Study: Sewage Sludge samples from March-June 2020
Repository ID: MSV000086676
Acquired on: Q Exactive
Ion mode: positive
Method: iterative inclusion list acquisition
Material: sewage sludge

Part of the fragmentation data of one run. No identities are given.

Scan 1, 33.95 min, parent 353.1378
productMz = [196.928,214.940,215.071,233.080,233.103,240.955,297.017,329.118,331.135,333.151,335.166,353.138]
h = [4.5,27.2,5.0,100.0,5.8,12.9,9.7,4.0,7.6,9.5,42.1,26.9]

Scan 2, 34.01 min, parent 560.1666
productMz = [89.060,119.003,163.028,181.038,198.118,207.054,233.069,251.079,277.097,525.289,560.167]
h = [7.1,5.2,11.7,6.9,5.6,13.1,15.4,8.3,7.0,7.0,100.0]

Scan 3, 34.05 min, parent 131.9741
productMz = [55.935,62.930,79.000,84.029,86.097,88.005,89.002,90.904,97.010,98.008,99.003,100.014,100.024,106.015,107.013,108.914,109.020,113.964,115.964,116.972,117.960,118.035,121.966,122.019,126.924,131.974]
h = [2.4,27.0,3.1,2.0,23.8,34.9,17.2,54.4,100.0,59.5,2.6,3.1,4.7,27.0,12.7,8.9,6.0,2.6,13.0,6.8,6.5,3.0,30.7,2.5,17.9,4.7]

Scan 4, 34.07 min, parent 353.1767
productMz = [196.930,214.940,222.946,232.950,233.081,240.955,255.067,258.967,297.018,333.150,335.165,353.176]
h = [13.7,100.0,5.1,5.9,13.4,50.5,8.1,12.7,48.9,12.4,45.6,35.4]

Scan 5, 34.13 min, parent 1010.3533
productMz = [89.060,92.932,100.004,133.085,177.112,354.302,491.028,509.039,535.053,568.650,579.079,623.107,993.318,1010.352]
h = [70.3,6.0,5.6,37.3,9.1,7.5,57.8,9.9,25.0,7.2,19.8,8.3,47.3,100.0]

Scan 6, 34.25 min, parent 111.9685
productMz = [70.943,88.005,88.953,89.002,97.010,98.008,106.963,107.013,111.969]
h = [22.0,2.7,28.4,41.1,5.8,100.0,22.6,22.3,4.4]

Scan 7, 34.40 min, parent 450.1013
productMz = [50.011,57.071,86.096,127.052,152.059,161.064,163.028,174.073,207.054,233.068,251.081,404.127,422.136,427.141,428.087,445.150,450.101]
h = [4.8,4.0,3.3,3.8,6.1,4.4,5.9,4.9,9.4,8.5,7.0,5.6,9.0,19.2,6.1,14.8,100.0]

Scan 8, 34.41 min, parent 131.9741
productMz = [62.930,79.000,79.997,86.097,88.005,89.002,90.904,90.948,97.010,98.008,100.014,100.025,106.015,107.013,108.914,109.019,115.964,116.972,117.960,118.035,118.968,121.966,126.924]
h = [26.6,5.2,2.2,23.4,35.2,10.4,29.7,4.6,100.0,42.5,2.9,2.8,17.4,13.4,9.0,4.1,13.2,4.4,5.2,3.5,2.2,28.2,8.3]

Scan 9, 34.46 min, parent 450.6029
productMz = [88.876,108.015,161.065,163.028,207.053,233.069,251.080,277.096,310.162,404.125,413.211,422.136,427.142,428.142,446.144]
h = [36.2,42.2,92.6,64.5,100.0,65.6,59.6,39.3,36.6,38.4,43.7,78.3,67.0,73.6,92.8]

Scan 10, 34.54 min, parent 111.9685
productMz = [59.931,70.942,88.005,88.953,89.002,97.010,98.008,106.963,107.013,111.969]
h = [2.4,25.9,5.8,32.9,45.5,9.4,100.0,24.9,22.9,5.4]

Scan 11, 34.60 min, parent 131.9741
productMz = [62.930,72.938,79.000,79.997,86.097,88.005,89.002,90.904,90.948,91.055,97.010,98.008,100.014,100.025,106.015,107.013,108.914,111.120,115.964,116.972,117.960,118.035,121.966,126.925]
h = [28.4,2.1,5.2,2.6,20.4,35.1,18.7,22.4,2.6,3.6,100.0,40.6,3.7,4.8,16.2,6.6,4.8,2.2,14.5,3.1,4.1,3.5,34.6,5.2]

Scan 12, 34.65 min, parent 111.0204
productMz = [69.070,78.995,79.000,87.005,88.005,96.010,97.010,106.015,111.021]
h = [2.3,5.9,2.7,5.1,41.1,2.9,100.0,21.3,7.7]

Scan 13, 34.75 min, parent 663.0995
productMz = [184.990,269.961,351.161,409.752,597.216,663.098]
h = [6.2,6.8,10.4,7.6,7.0,100.0]

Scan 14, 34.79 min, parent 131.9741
productMz = [57.935,60.045,62.930,79.000,86.097,88.005,89.002,90.904,90.948,97.010,98.008,100.014,100.025,106.015,107.013,108.914,109.020,115.964,116.972,117.960,118.035,121.966,122.019,126.925,131.974]
h = [2.5,2.7,26.2,3.6,20.5,35.1,17.5,17.8,3.5,100.0,46.3,4.3,5.9,23.6,13.6,5.1,2.4,17.3,5.8,4.0,2.5,27.5,4.6,2.7,3.5]

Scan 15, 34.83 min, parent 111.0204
productMz = [69.071,78.995,79.000,87.005,88.005,96.010,97.010,106.015,111.021]
h = [2.2,4.4,4.3,5.0,44.2,2.8,100.0,17.9,7.6]

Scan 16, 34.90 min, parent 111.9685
productMz = [70.943,77.969,79.998,88.005,88.953,89.002,97.010,98.008,106.963,107.013,111.969]
h = [21.9,2.2,2.7,4.9,28.5,48.2,13.4,100.0,26.6,23.5,4.2]

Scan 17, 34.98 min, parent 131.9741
productMz = [62.930,79.000,86.097,88.005,89.002,90.904,97.010,98.008,100.015,100.025,106.015,107.012,108.914,108.959,109.020,115.964,117.960,118.035,118.968,121.966,126.925]
h = [25.1,4.0,19.8,34.7,12.5,19.6,100.0,40.2,3.2,5.8,24.5,12.2,6.0,2.4,2.8,16.2,4.6,5.2,2.2,22.8,5.0]

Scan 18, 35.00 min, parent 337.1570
productMz = [72.938,73.050,73.089,132.156,148.989,159.009,179.051,191.002,207.082,269.082,271.098,273.116,291.124,296.131,309.135,314.141]
h = [4.0,4.0,3.4,3.8,5.0,5.5,6.9,4.2,4.2,8.5,33.3,11.7,100.0,6.5,29.7,30.2]

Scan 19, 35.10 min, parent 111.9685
productMz = [59.931,70.943,88.005,88.953,89.002,97.010,98.008,106.015,106.963,107.013,111.969]
h = [2.2,15.9,4.7,21.8,41.8,6.0,100.0,2.1,15.9,21.0,3.4]

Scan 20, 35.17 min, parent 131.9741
productMz = [55.935,60.045,62.930,79.000,86.097,88.005,89.002,90.904,97.010,98.008,100.025,106.015,107.013,108.914,108.959,115.964,116.972,117.960,118.035,121.966,126.924,131.974]
h = [2.1,2.7,32.3,2.7,25.3,54.5,21.3,38.4,100.0,40.4,4.7,27.0,7.5,9.9,3.4,16.6,4.7,8.1,5.3,27.3,14.5,2.8]

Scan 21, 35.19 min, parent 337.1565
productMz = [88.969,90.948,108.958,205.067,269.083,271.098,273.116,291.125,296.131,309.135,314.140]
h = [5.0,4.9,5.1,8.9,7.6,35.2,9.4,100.0,11.7,30.7,41.5]

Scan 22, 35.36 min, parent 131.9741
productMz = [62.930,69.071,79.000,79.998,86.097,88.005,89.002,90.904,90.948,97.010,98.008,100.025,106.015,107.013,108.914,115.964,116.972,117.959,118.035,118.967,121.966,126.924,131.974]
h = [23.3,2.1,4.7,2.2,19.7,35.5,19.5,19.1,3.2,100.0,38.8,5.2,21.0,7.8,3.4,13.9,4.8,4.2,3.1,2.0,25.4,4.9,2.2]

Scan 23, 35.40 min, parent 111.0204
productMz = [69.071,69.934,78.995,79.000,87.004,88.005,96.010,97.010,106.015,111.021]
h = [2.9,2.1,4.0,2.4,5.7,50.2,3.6,100.0,23.3,7.7]

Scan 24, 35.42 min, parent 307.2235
productMz = [57.071,62.046,71.086,85.102,149.023,153.977,240.064,307.224]
h = [7.5,3.1,10.2,4.5,100.0,3.7,4.6,48.0]

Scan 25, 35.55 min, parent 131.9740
productMz = [62.930,86.097,88.005,89.003,90.055,90.904,92.011,97.010,98.008,100.014,100.025,106.015,107.013,108.914,115.964,117.960,118.035,121.966,126.924]
h = [27.4,19.9,40.3,16.4,2.3,15.7,2.8,100.0,37.7,3.8,5.3,15.2,9.4,2.9,13.3,5.0,3.1,26.4,4.9]

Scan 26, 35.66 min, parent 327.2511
productMz = [57.071,83.050,86.075,89.059,92.010,127.112,131.011,151.996,268.262,303.168,327.251]
h = [39.6,6.4,5.4,4.8,6.2,16.0,5.8,5.1,7.3,5.2,100.0]

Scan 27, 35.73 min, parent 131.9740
productMz = [60.045,62.930,72.938,79.000,86.097,88.005,89.003,90.904,90.948,92.010,93.897,97.010,98.008,100.014,100.024,106.015,107.013,108.914,115.964,116.972,117.960,118.035,121.966,126.924]
h = [2.7,22.4,2.5,4.1,20.9,38.4,18.2,12.1,2.1,2.4,2.1,100.0,37.8,2.9,4.0,19.4,10.5,3.4,11.9,6.6,6.5,5.5,23.0,4.2]

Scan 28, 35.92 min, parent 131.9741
productMz = [57.087,62.930,86.097,88.005,89.002,90.904,90.948,97.010,98.007,100.025,106.015,107.013,108.914,109.019,115.964,116.972,117.960,118.035,121.966,126.924]
h = [2.7,43.8,40.6,47.2,20.3,21.1,5.0,100.0,42.3,8.9,16.9,11.4,5.9,3.6,19.4,4.5,6.9,5.1,44.0,6.3]

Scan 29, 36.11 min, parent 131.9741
productMz = [62.930,86.097,88.005,89.002,90.904,92.012,97.010,98.008,100.015,100.025,106.015,107.013,108.914,108.959,109.019,115.964,116.972,117.960,118.035,118.967,121.966,126.924]
h = [23.5,23.9,38.5,19.3,23.7,3.1,100.0,38.1,2.2,6.4,17.0,6.6,4.7,3.0,5.4,14.7,6.1,5.4,3.1,2.4,25.3,5.3]

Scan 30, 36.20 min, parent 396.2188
productMz = [60.003,62.043,74.103,90.948,331.134,333.151,335.166,337.181,353.176,355.193,373.204,379.004]
h = [2.9,2.7,3.5,5.2,5.0,9.2,36.0,66.6,17.0,100.0,5.6,3.9]

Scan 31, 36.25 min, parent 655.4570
productMz = [257.084,269.084,333.152,335.165,336.180,337.181,353.176,355.192,373.203,619.436,637.447,655.459]
h = [2.2,2.4,6.2,31.8,2.8,71.2,11.7,100.0,4.9,2.1,3.9,36.3]

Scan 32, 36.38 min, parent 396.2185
productMz = [90.948,108.959,165.036,179.052,257.083,269.082,271.099,331.135,333.151,335.166,337.182,353.177,355.192,373.203]
h = [2.7,2.3,2.0,3.2,4.1,2.3,2.2,4.2,9.4,32.3,61.7,12.2,100.0,8.2]

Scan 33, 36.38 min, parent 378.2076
productMz = [128.037,151.020,164.215,165.000,165.036,255.068,269.082,271.101,292.021,331.134,333.151,335.165,337.181,351.160,353.177,355.192]
h = [3.1,3.8,3.1,2.9,4.0,2.9,5.8,3.4,3.8,4.2,8.2,37.0,67.7,3.0,17.7,100.0]

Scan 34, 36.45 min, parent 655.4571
productMz = [269.082,333.150,335.166,336.177,337.181,353.176,355.192,373.204,637.441,638.419,655.458]
h = [2.9,6.6,24.7,2.6,67.7,10.0,100.0,3.4,3.5,2.1,33.5]

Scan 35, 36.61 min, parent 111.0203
productMz = [69.071,78.995,87.004,88.005,97.010,106.015,111.021]
h = [2.4,3.4,3.5,41.1,100.0,19.2,5.7]

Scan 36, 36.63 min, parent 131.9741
productMz = [62.930,86.097,88.005,89.002,90.904,97.010,98.008,100.025,106.015,107.013,108.914,115.964,117.960,118.035,121.966,126.925]
h = [35.0,46.3,39.6,18.1,33.6,100.0,52.3,7.8,25.9,9.8,4.6,11.7,9.0,6.8,32.0,6.3]

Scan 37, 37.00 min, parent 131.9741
productMz = [60.045,62.930,78.999,79.998,86.097,88.005,89.002,90.904,92.012,97.010,98.007,100.025,106.015,107.013,108.914,115.964,116.972,118.035,121.966,126.924]
h = [3.2,32.8,3.9,4.3,37.6,39.3,17.6,44.1,4.1,100.0,38.2,9.1,13.9,9.4,9.2,16.8,4.1,5.6,35.4,17.8]

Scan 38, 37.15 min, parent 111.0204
productMz = [69.071,78.995,79.000,87.005,88.005,97.010,106.015,111.021]
h = [2.9,5.5,2.1,3.0,31.6,100.0,25.1,8.2]

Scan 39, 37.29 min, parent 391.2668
productMz = [57.071,71.086,89.060,148.990,149.023,167.034,271.145]
h = [11.0,15.3,2.2,2.8,100.0,11.2,3.1]

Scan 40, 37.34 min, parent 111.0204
productMz = [69.071,78.995,79.000,88.005,97.010,106.015,111.021]
h = [3.1,8.2,3.5,34.7,100.0,19.5,12.3]
